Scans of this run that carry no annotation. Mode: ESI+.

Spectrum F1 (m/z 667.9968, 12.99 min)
99.0753 28
117.0927 82
167.1059 22
173.1274 24
175.1328 100
178.1208 22
186.1186 32
187.0893 21
233.1738 37
234.1752 26
235.1828 45
271.2627 30
291.2159 32
298.0845 25
308.1705 21
359.0628 22
389.7767 34
390.2547 36
413.2901 23
421.3476 25
429.2813 30
666.3041 21

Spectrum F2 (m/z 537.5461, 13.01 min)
132.9883 3
163.0645 3
177.0660 3
191.1799 3
202.0172 2
253.0400 4
266.9942 3
275.0725 3
281.2954 13
282.2772 100
283.0348 8
283.2815 19
299.3029 13
300.3051 8
301.0489 4
301.0992 3
307.1702 3
326.9592 3
367.1960 3
417.0611 3
462.2649 3
485.3105 4

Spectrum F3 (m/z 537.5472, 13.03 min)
103.0398 7
109.1001 5
117.0422 3
189.1299 4
238.1111 3
254.2483 4
265.0301 3
271.2696 3
281.2958 17
282.2461 9
282.2791 100
283.2854 37
296.1042 3
299.3018 17
300.3092 14
302.0410 3
381.2913 3
383.2881 3
471.9434 4
484.8912 3
520.4826 4
534.3860 4

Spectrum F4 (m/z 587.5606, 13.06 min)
99.0781 57
101.0711 69
137.0947 54
162.0719 86
165.1541 52
191.0627 54
196.8575 70
223.0970 55
253.1000 56
254.9933 64
263.1258 75
285.1236 60
303.0811 58
335.1671 69
404.0599 53
528.2947 62
529.0165 79
531.3191 60
533.0232 56
571.2253 55
585.4255 100
585.5345 85

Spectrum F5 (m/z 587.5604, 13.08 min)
140.1084 67
157.1236 59
161.0174 61
172.9917 70
173.0771 72
220.0514 77
230.0433 77
233.0775 60
239.0100 77
251.0831 84
267.0038 60
293.1496 78
293.1779 60
321.2909 59
333.1865 70
334.1999 59
381.2748 65
383.2161 100
528.4012 64
531.4316 64
585.4209 70
586.0507 64

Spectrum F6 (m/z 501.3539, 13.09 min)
103.0124 75
124.0601 77
145.0188 58
163.1035 76
196.9829 65
197.0810 58
200.9803 67
209.0673 94
223.0870 61
225.1193 76
251.0370 98
258.0880 58
282.1483 58
307.0068 70
339.1887 62
367.1474 62
403.2213 83
440.9594 66
443.3161 89
499.2537 77
499.3709 100
499.4061 86

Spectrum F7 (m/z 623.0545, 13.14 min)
132.9853 10
250.9777 11
269.9387 10
272.9313 10
287.9359 10
289.9374 24
291.9455 10
311.2895 10
331.9523 20
333.9540 10
351.9654 31
373.9547 10
393.9664 24
413.9801 33
415.9709 28
455.9858 15
475.9935 37
477.9866 46
479.0057 10
540.0092 100
541.0170 15
558.0234 44

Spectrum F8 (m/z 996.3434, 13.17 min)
167.0541 11
223.0642 22
225.0428 15
285.0046 14
297.0793 10
299.0679 20
300.0688 10
303.0188 11
341.0193 9
355.0698 100
356.0628 16
357.0638 12
359.0302 37
360.0217 10
361.0280 12
371.0988 71
372.1014 16
373.0838 18
429.0857 33
430.0942 13
431.0894 10
445.1232 14

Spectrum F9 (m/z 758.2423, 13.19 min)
149.0461 13
167.0550 42
225.0431 31
239.0954 50
240.0979 11
281.0519 22
285.0081 10
299.0623 100
300.0612 25
301.0630 18
355.0722 39
357.0706 12
359.0261 73
360.0318 21
361.0242 12
415.0344 33
416.0397 20
417.0326 14
429.0928 32
431.0922 12
503.1155 26
504.1153 10

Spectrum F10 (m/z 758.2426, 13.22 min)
149.0448 12
167.0554 42
221.0869 10
225.0419 30
239.0948 42
240.0954 12
281.0528 16
299.0612 100
300.0638 26
301.0615 13
341.0194 14
344.9759 17
355.0709 32
356.0715 11
359.0300 54
360.0332 8
361.0251 11
415.0379 27
416.0428 14
429.0869 24
503.1085 18
504.1081 10

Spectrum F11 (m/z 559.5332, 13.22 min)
120.0807 25
122.0567 25
125.0625 34
159.9973 29
175.0349 33
181.0556 34
225.0155 30
264.9498 26
265.1273 27
267.1160 28
276.0020 29
285.0012 26
286.0127 33
295.1033 30
300.0441 36
303.1641 35
334.0725 31
470.2805 27
517.1074 28
545.4102 31
557.4104 100
557.4658 52

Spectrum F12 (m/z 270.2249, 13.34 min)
98.0604 8
103.1234 6
112.0822 5
120.0755 5
123.0835 5
126.0844 5
140.1075 17
144.0506 7
167.1176 37
168.0998 36
169.0876 13
178.1316 5
179.1282 10
203.0663 5
207.1509 18
211.1184 5
212.1164 5
219.1030 6
225.1178 5
225.1593 100
226.1548 29
230.1614 5

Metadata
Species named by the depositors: Colostethus panamansis
MS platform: maXis
Extract: ethyl acetate
Setting: ventral skin
Medium: R2A broth
Data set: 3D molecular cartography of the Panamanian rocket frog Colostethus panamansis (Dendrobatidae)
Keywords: Colostethus panamansis, 3D molecular cartography, skin-associated bacteria
